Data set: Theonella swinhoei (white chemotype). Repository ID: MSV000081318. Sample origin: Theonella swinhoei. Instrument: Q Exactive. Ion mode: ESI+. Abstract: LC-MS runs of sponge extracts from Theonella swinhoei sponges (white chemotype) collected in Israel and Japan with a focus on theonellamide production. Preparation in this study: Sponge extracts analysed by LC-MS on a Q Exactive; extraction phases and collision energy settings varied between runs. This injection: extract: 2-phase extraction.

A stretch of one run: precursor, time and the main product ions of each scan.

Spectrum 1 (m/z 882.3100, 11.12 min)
[
mz:207.1133 int:12;
mz:212.0076 int:28;
mz:214.0053 int:29;
mz:225.0907 int:20;
mz:667.7186 int:11;
mz:676.2236 int:11;
mz:680.7205 int:12;
mz:681.2141 int:17;
mz:681.7190 int:21;
mz:689.7202 int:18;
mz:690.7200 int:17;
mz:691.2228 int:11;
mz:698.2394 int:16;
mz:699.2305 int:15;
mz:699.7346 int:14;
mz:704.7259 int:12;
mz:710.7386 int:12;
mz:804.3294 int:100
]

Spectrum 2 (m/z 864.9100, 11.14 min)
[
mz:831.4468 int:10;
mz:841.3919 int:27;
mz:841.8903 int:28;
mz:842.3899 int:11;
mz:845.4616 int:11;
mz:848.3960 int:100;
mz:848.8973 int:99;
mz:849.3969 int:51;
mz:850.3925 int:19;
mz:850.8953 int:16;
mz:855.4035 int:13;
mz:855.9053 int:17;
mz:856.3997 int:12;
mz:856.9033 int:16;
mz:857.4019 int:91;
mz:857.9034 int:73;
mz:858.3998 int:28;
mz:864.9087 int:32
]

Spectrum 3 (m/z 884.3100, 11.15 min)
[
mz:207.1135 int:10;
mz:212.0073 int:20;
mz:214.0047 int:29;
mz:225.0909 int:18;
mz:667.7184 int:10;
mz:681.7185 int:14;
mz:682.2188 int:16;
mz:682.7253 int:11;
mz:689.7281 int:11;
mz:690.2262 int:12;
mz:690.7252 int:15;
mz:698.2338 int:13;
mz:699.2289 int:18;
mz:699.7348 int:11;
mz:710.7383 int:9;
mz:804.3309 int:90;
mz:805.3318 int:52;
mz:806.3285 int:100
]

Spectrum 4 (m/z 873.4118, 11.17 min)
[
mz:848.3994 int:77;
mz:848.8983 int:83;
mz:849.4045 int:44;
mz:849.8950 int:27;
mz:855.4041 int:26;
mz:855.9062 int:29;
mz:856.4075 int:21;
mz:856.8988 int:34;
mz:857.4036 int:50;
mz:857.9023 int:34;
mz:858.4116 int:45;
mz:858.8964 int:13;
mz:864.4111 int:88;
mz:864.9108 int:100;
mz:865.4095 int:67;
mz:865.9032 int:43;
mz:866.3954 int:22;
mz:873.4130 int:28
]

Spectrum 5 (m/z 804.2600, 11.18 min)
[
mz:120.0813 int:100;
mz:161.0918 int:11;
mz:199.1325 int:12;
mz:209.0960 int:10;
mz:212.0072 int:50;
mz:214.0045 int:57;
mz:215.0080 int:9;
mz:592.7271 int:11;
mz:672.7052 int:10;
mz:680.7159 int:13;
mz:681.2159 int:18;
mz:681.7162 int:14;
mz:689.7158 int:11;
mz:690.2253 int:12;
mz:690.7250 int:13;
mz:699.2317 int:9;
mz:699.7300 int:15;
mz:700.2307 int:15
]

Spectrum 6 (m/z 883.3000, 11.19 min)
[
mz:212.0070 int:36;
mz:214.0051 int:39;
mz:225.0915 int:26;
mz:673.2031 int:17;
mz:676.2285 int:14;
mz:676.7258 int:14;
mz:681.2152 int:20;
mz:681.7196 int:25;
mz:682.2157 int:14;
mz:689.7278 int:18;
mz:690.2275 int:22;
mz:690.7242 int:22;
mz:691.2251 int:15;
mz:698.2368 int:19;
mz:698.7368 int:18;
mz:699.2336 int:22;
mz:804.3304 int:100;
mz:805.3338 int:47
]

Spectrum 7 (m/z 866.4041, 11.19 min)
[
mz:841.3910 int:34;
mz:841.8920 int:28;
mz:842.3882 int:18;
mz:842.8838 int:13;
mz:848.3981 int:97;
mz:848.8980 int:100;
mz:849.3986 int:71;
mz:849.8932 int:35;
mz:850.4000 int:26;
mz:850.8958 int:24;
mz:855.9068 int:15;
mz:856.4017 int:19;
mz:857.4026 int:89;
mz:857.9044 int:72;
mz:858.4037 int:52;
mz:858.8986 int:23;
mz:864.4230 int:16;
mz:866.3942 int:24
]

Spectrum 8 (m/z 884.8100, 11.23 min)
[
mz:207.1134 int:10;
mz:212.0072 int:21;
mz:214.0051 int:31;
mz:225.0912 int:15;
mz:625.7017 int:10;
mz:667.7192 int:10;
mz:676.7291 int:10;
mz:681.7167 int:14;
mz:682.2183 int:11;
mz:690.2313 int:12;
mz:690.7238 int:10;
mz:691.2228 int:11;
mz:699.2360 int:16;
mz:699.7336 int:10;
mz:804.3295 int:86;
mz:805.3318 int:41;
mz:806.3289 int:100;
mz:807.3297 int:23
]

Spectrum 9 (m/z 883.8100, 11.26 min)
[
mz:207.1133 int:14;
mz:212.0074 int:43;
mz:214.0050 int:42;
mz:225.0910 int:28;
mz:681.2212 int:18;
mz:681.7147 int:19;
mz:682.2187 int:16;
mz:689.7233 int:14;
mz:690.2269 int:28;
mz:690.7240 int:26;
mz:698.2316 int:17;
mz:699.2369 int:24;
mz:699.7313 int:14;
mz:704.7306 int:16;
mz:710.7382 int:15;
mz:804.3295 int:100;
mz:805.3309 int:44;
mz:806.3283 int:52
]

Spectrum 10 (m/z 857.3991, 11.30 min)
[
mz:240.1024 int:15;
mz:659.2762 int:10;
mz:834.3795 int:21;
mz:834.8820 int:12;
mz:841.3901 int:87;
mz:841.8903 int:73;
mz:842.3853 int:53;
mz:842.8862 int:13;
mz:843.3868 int:12;
mz:848.3958 int:100;
mz:848.8986 int:75;
mz:849.3990 int:68;
mz:849.8956 int:33;
mz:850.3939 int:67;
mz:850.8946 int:55;
mz:851.3892 int:32;
mz:851.8964 int:11;
mz:857.3998 int:40
]

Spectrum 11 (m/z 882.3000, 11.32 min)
[
mz:189.0876 int:21;
mz:207.1129 int:22;
mz:212.0072 int:63;
mz:214.0051 int:63;
mz:225.0911 int:37;
mz:667.2186 int:19;
mz:681.2169 int:25;
mz:681.7144 int:19;
mz:682.2164 int:21;
mz:690.2264 int:28;
mz:690.7229 int:32;
mz:698.2352 int:26;
mz:698.7292 int:22;
mz:699.2369 int:33;
mz:699.7347 int:28;
mz:704.7238 int:20;
mz:710.7360 int:21;
mz:804.3288 int:100
]

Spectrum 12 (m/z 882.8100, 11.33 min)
[
mz:207.1129 int:23;
mz:212.0073 int:47;
mz:214.0051 int:48;
mz:225.0913 int:27;
mz:624.7004 int:16;
mz:625.6994 int:18;
mz:667.2215 int:21;
mz:681.7176 int:25;
mz:682.2199 int:26;
mz:689.7205 int:25;
mz:690.2280 int:17;
mz:690.7231 int:32;
mz:698.2312 int:19;
mz:699.2307 int:26;
mz:699.7335 int:25;
mz:704.7208 int:20;
mz:804.3292 int:100;
mz:805.3325 int:17
]

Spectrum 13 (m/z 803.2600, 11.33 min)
[
mz:120.0813 int:100;
mz:161.0919 int:12;
mz:189.0873 int:20;
mz:207.1134 int:11;
mz:209.0965 int:22;
mz:212.0069 int:72;
mz:214.0053 int:60;
mz:662.7084 int:10;
mz:680.7184 int:9;
mz:681.2236 int:9;
mz:681.7124 int:10;
mz:682.2216 int:10;
mz:689.7253 int:24;
mz:690.2263 int:29;
mz:690.7224 int:11;
mz:698.7382 int:10;
mz:699.2303 int:10;
mz:699.7333 int:23
]

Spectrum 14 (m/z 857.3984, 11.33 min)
[
mz:832.8713 int:3;
mz:834.3821 int:10;
mz:834.8839 int:7;
mz:840.8810 int:8;
mz:841.3893 int:73;
mz:841.8906 int:40;
mz:842.3894 int:18;
mz:842.8850 int:4;
mz:843.3873 int:9;
mz:848.3965 int:100;
mz:848.7399 int:3;
mz:848.8971 int:82;
mz:849.3951 int:52;
mz:849.8951 int:32;
mz:850.3957 int:55;
mz:850.8961 int:25;
mz:855.4043 int:4;
mz:857.4006 int:46
]

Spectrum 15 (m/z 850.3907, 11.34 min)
[
mz:120.0810 int:16;
mz:134.0967 int:5;
mz:240.1025 int:6;
mz:659.2773 int:5;
mz:827.3705 int:5;
mz:831.4472 int:100;
mz:832.4525 int:47;
mz:832.8741 int:5;
mz:833.4400 int:24;
mz:834.3797 int:45;
mz:834.8849 int:28;
mz:841.3907 int:89;
mz:841.8917 int:82;
mz:842.3899 int:64;
mz:842.8911 int:33;
mz:843.3864 int:43;
mz:843.8854 int:18;
mz:848.3920 int:34
]

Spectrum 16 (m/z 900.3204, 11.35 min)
[
mz:214.0051 int:36;
mz:691.2216 int:25;
mz:723.2172 int:41;
mz:723.7258 int:39;
mz:724.2263 int:41;
mz:724.7313 int:28;
mz:732.2278 int:79;
mz:732.7280 int:48;
mz:733.2273 int:100;
mz:733.7239 int:54;
mz:734.2298 int:31;
mz:803.2686 int:13;
mz:805.2720 int:13;
mz:812.2793 int:13;
mz:812.7717 int:14;
mz:813.2708 int:30;
mz:813.7734 int:33;
mz:814.2715 int:24
]

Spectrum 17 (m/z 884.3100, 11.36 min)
[
mz:207.1135 int:20;
mz:212.0072 int:50;
mz:214.0051 int:55;
mz:225.0917 int:30;
mz:242.1171 int:18;
mz:625.7006 int:17;
mz:667.2158 int:19;
mz:681.7151 int:27;
mz:682.2234 int:22;
mz:690.2233 int:18;
mz:690.7224 int:29;
mz:691.2245 int:22;
mz:698.2339 int:19;
mz:699.2334 int:28;
mz:699.7331 int:29;
mz:804.3297 int:90;
mz:805.3329 int:42;
mz:806.3296 int:100
]

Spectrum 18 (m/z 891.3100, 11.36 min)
[
mz:207.1131 int:19;
mz:212.0072 int:55;
mz:214.0047 int:49;
mz:224.1071 int:30;
mz:225.0914 int:28;
mz:240.1019 int:100;
mz:241.1051 int:21;
mz:242.1171 int:24;
mz:667.7177 int:18;
mz:681.2216 int:19;
mz:681.7164 int:25;
mz:682.2162 int:31;
mz:689.7310 int:23;
mz:690.2311 int:21;
mz:690.7213 int:34;
mz:696.2178 int:23;
mz:699.2308 int:23;
mz:699.7301 int:22
]

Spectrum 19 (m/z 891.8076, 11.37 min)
[
mz:161.0921 int:21;
mz:207.1130 int:29;
mz:212.0070 int:53;
mz:214.0053 int:51;
mz:224.1069 int:26;
mz:225.0911 int:41;
mz:240.1022 int:100;
mz:242.1174 int:23;
mz:667.7163 int:22;
mz:681.7234 int:24;
mz:689.7228 int:21;
mz:690.2217 int:28;
mz:690.7253 int:32;
mz:699.2382 int:26;
mz:704.7291 int:23;
mz:712.2361 int:22;
mz:713.2314 int:24;
mz:770.2733 int:22
]

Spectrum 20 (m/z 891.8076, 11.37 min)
[
mz:207.1129 int:24;
mz:212.0067 int:54;
mz:214.0051 int:64;
mz:224.1073 int:33;
mz:225.0907 int:16;
mz:240.1022 int:100;
mz:242.1180 int:31;
mz:624.6956 int:23;
mz:673.7189 int:15;
mz:685.7241 int:14;
mz:690.2243 int:30;
mz:690.7227 int:25;
mz:691.2264 int:29;
mz:698.2366 int:25;
mz:699.2321 int:36;
mz:699.7358 int:14;
mz:704.7216 int:15;
mz:713.7243 int:23
]

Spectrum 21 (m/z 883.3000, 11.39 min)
[
mz:207.1130 int:27;
mz:212.0071 int:60;
mz:214.0051 int:65;
mz:225.0912 int:35;
mz:242.1176 int:22;
mz:681.2189 int:30;
mz:681.7170 int:25;
mz:682.2214 int:24;
mz:689.7239 int:25;
mz:690.2264 int:29;
mz:690.7211 int:33;
mz:691.2236 int:22;
mz:698.2361 int:26;
mz:698.7344 int:23;
mz:699.2344 int:32;
mz:699.7301 int:27;
mz:804.3289 int:100;
mz:805.3366 int:35
]

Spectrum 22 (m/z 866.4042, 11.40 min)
[
mz:841.3871 int:42;
mz:841.8910 int:26;
mz:842.3909 int:16;
mz:848.3939 int:100;
mz:848.8980 int:91;
mz:849.3981 int:92;
mz:849.8985 int:29;
mz:850.3970 int:29;
mz:855.4023 int:18;
mz:855.9099 int:16;
mz:856.4084 int:30;
mz:856.9022 int:16;
mz:857.4003 int:77;
mz:857.9039 int:72;
mz:858.4008 int:52;
mz:858.9060 int:30;
mz:864.4100 int:31;
mz:866.4091 int:22
]

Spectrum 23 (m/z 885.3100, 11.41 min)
[
mz:207.1132 int:16;
mz:212.0067 int:27;
mz:214.0051 int:47;
mz:225.0907 int:20;
mz:625.7039 int:13;
mz:668.2175 int:18;
mz:681.7181 int:15;
mz:682.2219 int:17;
mz:690.2248 int:16;
mz:690.7235 int:19;
mz:691.2220 int:14;
mz:699.2347 int:24;
mz:699.7338 int:20;
mz:710.7320 int:14;
mz:804.3282 int:71;
mz:805.3365 int:39;
mz:806.3285 int:100;
mz:807.3317 int:40
]

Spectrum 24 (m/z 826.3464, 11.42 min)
[
mz:120.0808 int:7;
mz:126.8552 int:4;
mz:166.0778 int:8;
mz:181.1015 int:22;
mz:182.1049 int:5;
mz:194.0728 int:6;
mz:209.0963 int:100;
mz:210.0996 int:9;
mz:226.1212 int:21;
mz:501.9526 int:6;
mz:607.8135 int:7
]

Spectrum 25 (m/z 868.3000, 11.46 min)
[
mz:120.0809 int:18;
mz:840.3881 int:9;
mz:841.3868 int:23;
mz:841.8885 int:30;
mz:842.3868 int:21;
mz:848.3931 int:58;
mz:848.8993 int:100;
mz:849.3955 int:63;
mz:849.8928 int:38;
mz:850.3975 int:35;
mz:850.9065 int:16;
mz:851.3964 int:9;
mz:857.4020 int:68;
mz:857.9042 int:82;
mz:858.4026 int:81;
mz:858.9006 int:28;
mz:859.4000 int:18;
mz:866.4000 int:13
]

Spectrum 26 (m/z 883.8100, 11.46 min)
[
mz:207.1130 int:35;
mz:212.0073 int:77;
mz:214.0050 int:92;
mz:225.0911 int:55;
mz:676.2241 int:29;
mz:681.2170 int:29;
mz:681.7160 int:38;
mz:682.2148 int:33;
mz:689.7260 int:31;
mz:690.2289 int:34;
mz:690.7247 int:37;
mz:698.2356 int:34;
mz:698.7292 int:30;
mz:699.2318 int:43;
mz:699.7339 int:38;
mz:804.3307 int:100;
mz:805.3315 int:53;
mz:806.3270 int:53
]

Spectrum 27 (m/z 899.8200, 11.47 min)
[
mz:212.0070 int:72;
mz:214.0049 int:79;
mz:240.1021 int:100;
mz:681.2131 int:46;
mz:682.2095 int:53;
mz:682.7134 int:48;
mz:689.7229 int:46;
mz:690.2222 int:59;
mz:690.7225 int:72;
mz:691.2214 int:58;
mz:698.2412 int:55;
mz:698.7366 int:55;
mz:699.2349 int:66;
mz:699.7346 int:69;
mz:704.2252 int:65;
mz:704.7241 int:47;
mz:713.2300 int:44;
mz:732.2200 int:48
]

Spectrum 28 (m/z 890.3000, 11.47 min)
[
mz:207.1130 int:16;
mz:212.0072 int:41;
mz:214.0054 int:30;
mz:225.0912 int:22;
mz:240.1020 int:100;
mz:241.1059 int:17;
mz:672.2124 int:14;
mz:681.2148 int:19;
mz:681.7206 int:14;
mz:682.2193 int:20;
mz:690.2230 int:24;
mz:690.7259 int:22;
mz:695.2169 int:14;
mz:698.2341 int:18;
mz:698.7352 int:17;
mz:699.2319 int:34;
mz:704.2266 int:15;
mz:779.2764 int:15
]

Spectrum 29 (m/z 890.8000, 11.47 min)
[
mz:212.0069 int:41;
mz:214.0050 int:38;
mz:224.1074 int:15;
mz:225.0909 int:25;
mz:240.1022 int:100;
mz:241.1061 int:15;
mz:318.1456 int:15;
mz:681.2174 int:18;
mz:681.7144 int:24;
mz:682.2115 int:21;
mz:689.7258 int:20;
mz:690.2315 int:22;
mz:690.7253 int:17;
mz:698.2346 int:18;
mz:698.7373 int:17;
mz:699.2291 int:29;
mz:699.7286 int:15;
mz:704.7277 int:18
]

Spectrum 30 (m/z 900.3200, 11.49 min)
[
mz:212.0070 int:41;
mz:214.0052 int:54;
mz:240.1021 int:100;
mz:681.2200 int:39;
mz:681.7161 int:37;
mz:682.2177 int:47;
mz:689.7253 int:40;
mz:690.2234 int:47;
mz:690.7252 int:53;
mz:695.7157 int:34;
mz:699.2360 int:47;
mz:699.7357 int:51;
mz:703.7210 int:37;
mz:704.2306 int:36;
mz:713.2246 int:41;
mz:723.2272 int:31;
mz:732.2292 int:70;
mz:812.2683 int:53
]

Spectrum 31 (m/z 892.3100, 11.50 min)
[
mz:207.1131 int:20;
mz:212.0075 int:55;
mz:214.0052 int:51;
mz:225.0916 int:24;
mz:240.1021 int:100;
mz:673.2106 int:20;
mz:681.7191 int:22;
mz:682.2167 int:28;
mz:690.2300 int:24;
mz:690.7260 int:35;
mz:691.7227 int:18;
mz:698.2356 int:21;
mz:698.7341 int:22;
mz:699.2332 int:25;
mz:699.7309 int:28;
mz:704.2242 int:23;
mz:704.7265 int:22;
mz:713.2328 int:21
]

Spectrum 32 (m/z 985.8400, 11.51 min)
[
mz:158.0664 int:5;
mz:165.0703 int:10;
mz:166.0779 int:13;
mz:176.0714 int:10;
mz:177.8986 int:6;
mz:181.1013 int:16;
mz:209.0966 int:100;
mz:210.1006 int:15;
mz:226.1230 int:13;
mz:966.3062 int:10
]

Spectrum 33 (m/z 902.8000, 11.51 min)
[
mz:214.0051 int:41;
mz:681.7172 int:26;
mz:682.2183 int:22;
mz:704.7217 int:22;
mz:710.7261 int:24;
mz:713.2316 int:22;
mz:723.2251 int:36;
mz:724.2226 int:48;
mz:732.2302 int:54;
mz:732.7298 int:45;
mz:733.2289 int:100;
mz:733.7308 int:56;
mz:734.2328 int:24;
mz:803.7657 int:25;
mz:812.2724 int:35;
mz:812.7716 int:31;
mz:813.2728 int:51;
mz:813.7719 int:43
]

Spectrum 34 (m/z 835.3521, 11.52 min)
[
mz:120.0809 int:15;
mz:134.0966 int:3;
mz:145.1649 int:2;
mz:165.0702 int:3;
mz:166.0780 int:6;
mz:181.1011 int:28;
mz:209.0966 int:100;
mz:210.1002 int:23;
mz:226.1231 int:20;
mz:328.6585 int:3;
mz:817.4344 int:23;
mz:818.4357 int:7;
mz:827.3748 int:26;
mz:827.8785 int:17;
mz:833.4379 int:39
]

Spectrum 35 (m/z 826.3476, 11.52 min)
[
mz:120.0810 int:17;
mz:165.0705 int:7;
mz:166.0775 int:7;
mz:167.0822 int:3;
mz:181.1015 int:32;
mz:182.1048 int:5;
mz:184.1127 int:3;
mz:189.9411 int:2;
mz:194.0732 int:4;
mz:209.0964 int:100;
mz:210.0995 int:16;
mz:214.0050 int:3;
mz:226.1231 int:15;
mz:233.0080 int:3;
mz:314.3177 int:3;
mz:423.3122 int:3;
mz:668.7843 int:3;
mz:819.5137 int:3
]

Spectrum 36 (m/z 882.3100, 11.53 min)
[
mz:207.1132 int:43;
mz:212.0070 int:96;
mz:214.0050 int:83;
mz:225.0912 int:54;
mz:667.2144 int:39;
mz:676.2284 int:34;
mz:681.2144 int:36;
mz:681.7210 int:45;
mz:682.2176 int:41;
mz:689.7281 int:42;
mz:690.2257 int:43;
mz:690.7230 int:52;
mz:691.2251 int:35;
mz:698.2340 int:41;
mz:698.7325 int:38;
mz:699.2330 int:64;
mz:699.7332 int:41;
mz:804.3300 int:100
]

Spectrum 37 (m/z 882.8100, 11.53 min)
[
mz:207.1131 int:36;
mz:212.0071 int:100;
mz:214.0052 int:96;
mz:225.0912 int:63;
mz:625.7017 int:36;
mz:676.7240 int:34;
mz:681.2216 int:37;
mz:681.7156 int:42;
mz:682.2147 int:44;
mz:689.7234 int:38;
mz:690.2234 int:38;
mz:690.7234 int:49;
mz:691.2221 int:41;
mz:698.2344 int:33;
mz:699.2327 int:56;
mz:699.7313 int:47;
mz:713.2291 int:33;
mz:804.3300 int:100
]

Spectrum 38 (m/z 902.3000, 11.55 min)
[
mz:214.0051 int:40;
mz:240.1026 int:33;
mz:690.7235 int:38;
mz:699.2333 int:40;
mz:699.7332 int:31;
mz:710.2233 int:30;
mz:723.2202 int:34;
mz:723.7191 int:33;
mz:724.2274 int:47;
mz:724.7155 int:34;
mz:732.2273 int:70;
mz:732.7302 int:70;
mz:733.2259 int:100;
mz:733.7325 int:71;
mz:812.2663 int:30;
mz:812.7592 int:31;
mz:813.2715 int:33;
mz:813.7676 int:40
]

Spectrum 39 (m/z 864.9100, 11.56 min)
[
mz:181.1013 int:9;
mz:209.0962 int:24;
mz:693.2704 int:5;
mz:815.4186 int:5;
mz:841.3864 int:29;
mz:841.8898 int:20;
mz:848.3965 int:100;
mz:848.8965 int:99;
mz:849.3945 int:33;
mz:850.3932 int:18;
mz:855.4050 int:24;
mz:855.9059 int:22;
mz:856.4151 int:19;
mz:856.9017 int:21;
mz:857.4008 int:83;
mz:857.9012 int:71;
mz:858.3991 int:24;
mz:864.9134 int:39
]

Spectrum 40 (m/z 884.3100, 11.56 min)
[
mz:161.0923 int:30;
mz:207.1130 int:38;
mz:212.0072 int:87;
mz:214.0053 int:100;
mz:225.0912 int:59;
mz:242.1185 int:35;
mz:681.7167 int:34;
mz:682.2199 int:34;
mz:689.7258 int:36;
mz:690.2272 int:30;
mz:690.7221 int:49;
mz:698.2339 int:36;
mz:699.2338 int:64;
mz:699.7291 int:42;
mz:710.7344 int:30;
mz:804.3287 int:97;
mz:805.3335 int:47;
mz:806.3293 int:81
]

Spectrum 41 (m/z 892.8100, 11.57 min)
[
mz:207.1131 int:25;
mz:212.0071 int:48;
mz:214.0050 int:57;
mz:225.0914 int:28;
mz:240.1022 int:100;
mz:668.2153 int:21;
mz:676.7188 int:21;
mz:681.2195 int:23;
mz:681.7197 int:26;
mz:689.7250 int:22;
mz:690.2280 int:35;
mz:690.7233 int:40;
mz:691.2234 int:31;
mz:698.7358 int:25;
mz:699.2358 int:37;
mz:699.7336 int:21;
mz:704.7278 int:26;
mz:713.7341 int:24
]

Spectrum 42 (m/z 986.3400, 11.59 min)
[
mz:138.8487 int:5;
mz:147.0444 int:7;
mz:165.0705 int:9;
mz:166.0777 int:13;
mz:171.9148 int:6;
mz:176.0709 int:41;
mz:181.1015 int:41;
mz:209.0964 int:100;
mz:210.0992 int:12;
mz:214.0067 int:7;
mz:226.1215 int:11;
mz:246.9346 int:7;
mz:327.1391 int:10;
mz:425.7843 int:10;
mz:516.0882 int:10;
mz:630.0955 int:10;
mz:739.2144 int:9
]

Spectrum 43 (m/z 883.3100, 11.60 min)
[
mz:189.0873 int:36;
mz:207.1133 int:53;
mz:212.0072 int:98;
mz:214.0052 int:100;
mz:224.1075 int:39;
mz:225.0912 int:58;
mz:242.1180 int:38;
mz:681.2203 int:34;
mz:681.7119 int:48;
mz:682.2186 int:43;
mz:689.7227 int:43;
mz:690.2269 int:43;
mz:690.7254 int:55;
mz:698.2339 int:45;
mz:699.2337 int:49;
mz:699.7333 int:42;
mz:804.3317 int:77;
mz:805.3311 int:42
]

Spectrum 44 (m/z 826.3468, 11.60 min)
[
mz:120.0811 int:10;
mz:165.0700 int:6;
mz:166.0781 int:15;
mz:181.1014 int:31;
mz:182.1053 int:6;
mz:184.1116 int:2;
mz:194.0730 int:6;
mz:209.0963 int:100;
mz:210.0996 int:15;
mz:219.0923 int:3;
mz:226.1234 int:15;
mz:227.1257 int:2;
mz:613.0267 int:2
]

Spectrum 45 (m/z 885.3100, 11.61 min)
[
mz:207.1132 int:25;
mz:209.0968 int:23;
mz:212.0072 int:39;
mz:214.0051 int:100;
mz:224.1073 int:25;
mz:225.0913 int:38;
mz:242.1180 int:28;
mz:668.7238 int:22;
mz:681.7127 int:32;
mz:690.7203 int:31;
mz:691.2242 int:29;
mz:699.2324 int:35;
mz:699.7368 int:38;
mz:704.7288 int:23;
mz:804.3295 int:80;
mz:805.3357 int:40;
mz:806.3295 int:98;
mz:807.3344 int:51
]

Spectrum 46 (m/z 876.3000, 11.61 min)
[
mz:166.0783 int:11;
mz:181.1016 int:37;
mz:209.0968 int:100;
mz:210.0995 int:9;
mz:212.0069 int:12;
mz:214.0051 int:29;
mz:225.0916 int:26;
mz:226.1228 int:35;
mz:240.1017 int:12;
mz:242.1185 int:9;
mz:690.2366 int:9;
mz:800.8653 int:12;
mz:848.8980 int:33;
mz:849.3965 int:12;
mz:857.8979 int:11;
mz:858.3882 int:11;
mz:864.9152 int:35;
mz:865.4070 int:36
]

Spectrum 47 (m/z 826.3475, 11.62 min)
[
mz:120.0810 int:9;
mz:134.0969 int:3;
mz:165.0706 int:9;
mz:166.0779 int:15;
mz:181.1013 int:32;
mz:182.1048 int:3;
mz:184.1125 int:2;
mz:191.0852 int:3;
mz:194.0734 int:7;
mz:209.0964 int:100;
mz:210.0997 int:22;
mz:211.1031 int:2;
mz:212.1064 int:2;
mz:219.0925 int:2;
mz:226.1231 int:15
]

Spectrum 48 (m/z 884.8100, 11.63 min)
[
mz:189.0871 int:23;
mz:207.1133 int:29;
mz:212.0072 int:59;
mz:214.0051 int:100;
mz:224.1075 int:28;
mz:225.0914 int:45;
mz:242.1172 int:27;
mz:676.2249 int:27;
mz:681.2191 int:23;
mz:681.7170 int:37;
mz:682.2141 int:35;
mz:690.2232 int:31;
mz:690.7236 int:43;
mz:699.2341 int:40;
mz:699.7327 int:31;
mz:804.3307 int:61;
mz:805.3365 int:38;
mz:806.3288 int:93
]

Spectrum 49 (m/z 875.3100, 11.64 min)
[
mz:166.0776 int:18;
mz:181.1015 int:30;
mz:209.0963 int:100;
mz:210.1001 int:21;
mz:212.0074 int:16;
mz:225.0911 int:31;
mz:226.1229 int:31;
mz:240.1023 int:16;
mz:848.4009 int:28;
mz:848.9000 int:27;
mz:849.4028 int:17;
mz:855.4053 int:14;
mz:855.9098 int:16;
mz:857.4084 int:17;
mz:864.4119 int:25;
mz:864.9051 int:40;
mz:865.4122 int:19;
mz:865.9122 int:19
]

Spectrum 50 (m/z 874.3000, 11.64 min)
[
mz:181.1018 int:28;
mz:209.0965 int:100;
mz:210.0997 int:17;
mz:212.0071 int:14;
mz:225.0913 int:23;
mz:226.1229 int:25;
mz:240.1025 int:24;
mz:848.4011 int:27;
mz:848.8975 int:26;
mz:849.3992 int:14;
mz:855.9031 int:14;
mz:856.4043 int:18;
mz:856.9075 int:14;
mz:857.3997 int:16;
mz:857.9067 int:19;
mz:864.4079 int:30;
mz:864.9102 int:44;
mz:865.4117 int:31
]

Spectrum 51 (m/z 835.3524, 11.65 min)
[
mz:120.0813 int:11;
mz:134.0967 int:3;
mz:165.0701 int:8;
mz:166.0782 int:14;
mz:181.1013 int:31;
mz:182.1052 int:5;
mz:184.1122 int:3;
mz:194.0733 int:3;
mz:209.0965 int:100;
mz:210.0996 int:15;
mz:212.1076 int:2;
mz:226.1228 int:22;
mz:227.1261 int:3;
mz:817.4340 int:8;
mz:818.4400 int:2;
mz:827.3655 int:6;
mz:827.8743 int:2;
mz:828.3718 int:5
]

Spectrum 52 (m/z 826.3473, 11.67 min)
[
mz:120.0812 int:10;
mz:165.0700 int:7;
mz:166.0780 int:12;
mz:181.1015 int:32;
mz:182.1049 int:4;
mz:184.1124 int:4;
mz:191.0858 int:3;
mz:194.0733 int:7;
mz:209.0965 int:100;
mz:210.0997 int:15;
mz:219.0916 int:3;
mz:226.1227 int:14
]

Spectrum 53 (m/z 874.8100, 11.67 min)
[
mz:166.0781 int:14;
mz:181.1013 int:31;
mz:194.0726 int:8;
mz:209.0965 int:100;
mz:210.0999 int:16;
mz:212.0070 int:8;
mz:225.0911 int:18;
mz:226.1224 int:24;
mz:240.1019 int:10;
mz:848.3951 int:13;
mz:848.9064 int:13;
mz:849.9053 int:8;
mz:857.3963 int:13;
mz:857.8995 int:11;
mz:864.4139 int:17;
mz:864.9089 int:24;
mz:865.4105 int:15;
mz:865.9075 int:9
]

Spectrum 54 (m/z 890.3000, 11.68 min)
[
mz:189.0873 int:15;
mz:207.1131 int:17;
mz:212.0070 int:37;
mz:214.0050 int:30;
mz:225.0916 int:18;
mz:240.1021 int:100;
mz:318.1455 int:14;
mz:667.7134 int:16;
mz:681.2226 int:21;
mz:681.7200 int:30;
mz:689.7276 int:16;
mz:690.2236 int:21;
mz:695.7164 int:14;
mz:698.2344 int:23;
mz:698.7341 int:21;
mz:699.2307 int:32;
mz:704.2230 int:18;
mz:713.2307 int:14
]

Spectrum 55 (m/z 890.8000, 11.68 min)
[
mz:212.0074 int:51;
mz:214.0050 int:41;
mz:225.0915 int:26;
mz:240.1022 int:100;
mz:241.1061 int:20;
mz:680.7151 int:19;
mz:681.2186 int:20;
mz:681.7191 int:27;
mz:682.2181 int:27;
mz:689.7247 int:21;
mz:690.2294 int:37;
mz:690.7225 int:36;
mz:698.2354 int:26;
mz:698.7332 int:24;
mz:699.2331 int:39;
mz:699.7291 int:19;
mz:704.7191 int:26;
mz:713.2341 int:20
]

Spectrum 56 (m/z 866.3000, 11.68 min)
[
mz:120.0809 int:13;
mz:166.0783 int:16;
mz:181.1015 int:26;
mz:209.0964 int:100;
mz:226.1228 int:16;
mz:841.3929 int:12;
mz:841.8891 int:13;
mz:848.3953 int:57;
mz:848.8983 int:62;
mz:849.4001 int:32;
mz:850.3947 int:13;
mz:855.4045 int:16;
mz:855.9033 int:12;
mz:856.4037 int:13;
mz:857.4038 int:30;
mz:857.9032 int:38;
mz:858.4053 int:17;
mz:864.4051 int:19
]

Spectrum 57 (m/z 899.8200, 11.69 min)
[
mz:212.0076 int:60;
mz:214.0051 int:66;
mz:240.1025 int:100;
mz:681.2182 int:36;
mz:681.7175 int:48;
mz:682.2151 int:36;
mz:689.7214 int:43;
mz:690.2241 int:50;
mz:690.7261 int:52;
mz:691.2214 int:35;
mz:698.2318 int:44;
mz:698.7381 int:36;
mz:699.2354 int:58;
mz:699.7305 int:51;
mz:704.2266 int:46;
mz:704.7213 int:36;
mz:713.2352 int:36;
mz:713.7330 int:38
]

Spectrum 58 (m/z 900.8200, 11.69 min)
[
mz:212.0074 int:65;
mz:214.0047 int:60;
mz:240.1020 int:100;
mz:681.7160 int:46;
mz:682.2160 int:35;
mz:690.2264 int:54;
mz:690.7250 int:53;
mz:691.2222 int:43;
mz:698.2366 int:51;
mz:699.2314 int:63;
mz:699.7314 int:39;
mz:704.2225 int:39;
mz:704.7195 int:41;
mz:723.2214 int:35;
mz:732.2269 int:69;
mz:732.7322 int:55;
mz:733.2236 int:47;
mz:812.2739 int:42
]

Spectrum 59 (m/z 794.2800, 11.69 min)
[
mz:120.0813 int:45;
mz:165.0696 int:3;
mz:166.0783 int:5;
mz:176.1466 int:2;
mz:181.1011 int:20;
mz:209.0966 int:100;
mz:210.0997 int:15;
mz:212.0074 int:3;
mz:214.0044 int:3;
mz:226.1231 int:15;
mz:296.1281 int:3;
mz:617.0927 int:4;
mz:747.1725 int:4
]

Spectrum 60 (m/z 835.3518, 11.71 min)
[
mz:120.0811 int:8;
mz:134.0966 int:3;
mz:165.0703 int:7;
mz:166.0782 int:14;
mz:181.1014 int:32;
mz:182.1050 int:4;
mz:184.1126 int:3;
mz:191.0862 int:3;
mz:194.0732 int:5;
mz:209.0965 int:100;
mz:210.0999 int:15;
mz:219.0926 int:4;
mz:226.1229 int:22;
mz:227.1263 int:4;
mz:817.4333 int:5;
mz:827.8748 int:3;
mz:833.4329 int:5
]
